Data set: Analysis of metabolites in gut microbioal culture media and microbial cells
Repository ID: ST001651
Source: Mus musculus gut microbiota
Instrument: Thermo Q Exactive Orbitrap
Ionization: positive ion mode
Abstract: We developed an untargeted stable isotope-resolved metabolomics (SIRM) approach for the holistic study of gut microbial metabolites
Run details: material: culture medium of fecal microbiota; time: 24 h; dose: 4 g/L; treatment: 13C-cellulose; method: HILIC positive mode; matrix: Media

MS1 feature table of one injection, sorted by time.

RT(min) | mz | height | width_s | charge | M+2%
2.07 | 74.0864 | 8.9e5 | 10 | - | -
2.07 | 628.1930 | 8.8e5 | 9 | - | -
2.07 | 141.1189 | 8.8e5 | 11 | - | -
2.07 | 248.0586 | 8.6e5 | 7 | - | -
2.07 | 304.3064 | 8.4e5 | 11 | - | -
2.07 | 372.3044 | 8.2e5 | 9 | - | -
2.07 | 450.3567 | 8.0e5 | 7 | - | -
2.07 | 352.3551 | 8.0e5 | 7 | - | -
2.07 | 134.1626 | 7.6e5 | 9 | - | -
2.07 | 72.0715 | 7.2e5 | 9 | - | -
2.07 | 345.2587 | 7.0e5 | 9 | - | -
2.07 | 388.3182 | 6.6e5 | 9 | - | -
2.07 | 433.3308 | 5.5e5 | 10 | - | -
2.09 | 310.2677 | 5.4e6 | 17 | - | -
2.09 | 654.3303 | 5.0e6 | 11 | 1 | -
2.09 | 445.1192 | 4.7e6 | 11 | 1 | 22
2.09 | 253.2160 | 4.6e6 | 16 | 1 | -
2.09 | 295.2264 | 3.8e6 | 14 | - | -
2.09 | 345.2765 | 3.7e6 | 16 | - | -
2.09 | 663.4522 | 3.5e6 | 16 | 1 | -
2.09 | 160.1693 | 3.5e6 | 13 | - | -
2.09 | 410.2281 | 3.4e6 | 9 | - | -
2.09 | 447.0987 | 3.1e6 | 10 | 1 | -
2.09 | 348.3329 | 3.1e6 | 10 | - | -
2.09 | 191.1831 | 3.0e6 | 13 | - | -
2.09 | 59.7953 | 2.9e6 | 10 | - | -
2.09 | 266.2505 | 2.9e6 | 9 | - | -
2.09 | 308.2519 | 2.8e6 | 13 | - | -
2.09 | 132.1471 | 2.6e6 | 19 | - | -
2.09 | 292.2572 | 2.6e6 | 17 | - | -
2.09 | 130.1314 | 2.6e6 | 16 | - | -
2.09 | 464.1255 | 2.3e6 | 11 | 1 | -
2.09 | 67.9087 | 2.1e6 | 10 | - | -
2.09 | 389.1110 | 2.0e6 | 10 | - | -
2.09 | 637.3037 | 2.0e6 | 13 | - | -
2.09 | 161.1452 | 1.9e6 | 16 | - | -
2.09 | 158.1537 | 1.9e6 | 19 | - | -
2.09 | 149.0448 | 1.9e6 | 14 | - | -
2.09 | 255.1586 | 1.9e6 | 11 | - | -
2.09 | 429.0881 | 1.8e6 | 10 | - | -
2.09 | 206.1747 | 1.8e6 | 13 | - | -
2.09 | 128.1158 | 1.8e6 | 19 | - | -
2.09 | 173.1726 | 1.7e6 | 13 | - | -
2.09 | 283.2575 | 1.7e6 | 7 | - | -
2.09 | 291.2448 | 1.6e6 | 14 | - | -
2.09 | 166.1524 | 1.6e6 | 11 | - | -
2.09 | 146.1262 | 1.5e6 | 19 | - | -
2.09 | 178.1798 | 1.5e6 | 13 | - | -
2.09 | 399.2496 | 1.5e6 | 9 | - | -
2.09 | 519.1379 | 1.4e6 | 14 | 1 | 50
2.09 | 104.1250 | 1.4e6 | 14 | - | -
2.09 | 324.2468 | 1.4e6 | 16 | - | -
2.09 | 115.1126 | 1.4e6 | 19 | - | -
2.09 | 293.2106 | 1.4e6 | 20 | - | -
2.09 | 342.2571 | 1.3e6 | 19 | - | -
2.09 | 422.3237 | 1.3e6 | 9 | - | -
2.09 | 189.1675 | 1.3e6 | 16 | - | -
2.09 | 505.0858 | 1.2e6 | 9 | - | -
2.09 | 68.0195 | 1.2e6 | 7 | - | -
2.09 | 147.1659 | 1.2e6 | 17 | - | -
2.09 | 87.0906 | 1.2e6 | 19 | - | -
2.09 | 326.2819 | 1.2e6 | 6 | - | -
2.09 | 171.1570 | 1.2e6 | 17 | - | -
2.09 | 225.0428 | 1.2e6 | 13 | - | -
2.09 | 294.2363 | 1.2e6 | 17 | - | -
2.09 | 512.2859 | 1.2e6 | 10 | - | -
2.09 | 291.1729 | 1.1e6 | 6 | - | -
2.09 | 359.2557 | 1.1e6 | 16 | - | -
2.09 | 252.2350 | 1.1e6 | 19 | - | -
2.09 | 441.7870 | 1.1e6 | 9 | - | -
2.09 | 371.2919 | 1.0e6 | 10 | - | -
2.09 | 418.2328 | 1.0e6 | 6 | - | -
2.09 | 235.2054 | 1.0e6 | 11 | - | -
2.09 | 674.5250 | 9.8e5 | 10 | - | -
2.09 | 290.2413 | 9.5e5 | 7 | - | -
2.09 | 503.1064 | 9.4e5 | 10 | - | -
2.09 | 134.0394 | 9.1e5 | 11 | - | -
2.09 | 102.1093 | 9.0e5 | 9 | - | -
2.09 | 285.0094 | 8.9e5 | 13 | - | -
2.09 | 147.0642 | 8.8e5 | 14 | - | -
2.09 | 443.3515 | 8.7e5 | 14 | - | -
2.09 | 118.1040 | 8.5e5 | 16 | - | -
2.09 | 676.5298 | 8.2e5 | 11 | - | -
2.09 | 359.3195 | 8.2e5 | 11 | - | -
2.09 | 221.2212 | 7.9e5 | 10 | - | -
2.09 | 272.1853 | 7.8e5 | 9 | - | -
2.09 | 671.5133 | 7.8e5 | 9 | - | -
2.09 | 190.1796 | 7.5e5 | 9 | - | -
2.09 | 126.1000 | 7.2e5 | 16 | - | -
2.09 | 638.2138 | 6.5e5 | 10 | - | -
2.11 | 299.0614 | 5.5e6 | 13 | 1 | 16
2.11 | 297.0821 | 5.3e6 | 13 | - | -
2.11 | 267.2628 | 4.5e6 | 9 | - | -
2.11 | 182.1474 | 4.3e6 | 13 | - | -
2.11 | 343.2608 | 4.3e6 | 16 | - | -
2.11 | 216.1593 | 3.9e6 | 11 | - | -
2.11 | 355.0694 | 3.4e6 | 11 | 1 | -
2.11 | 250.1435 | 3.3e6 | 10 | - | -
2.11 | 430.2429 | 3.0e6 | 10 | - | -
2.11 | 371.2574 | 2.8e6 | 10 | - | -
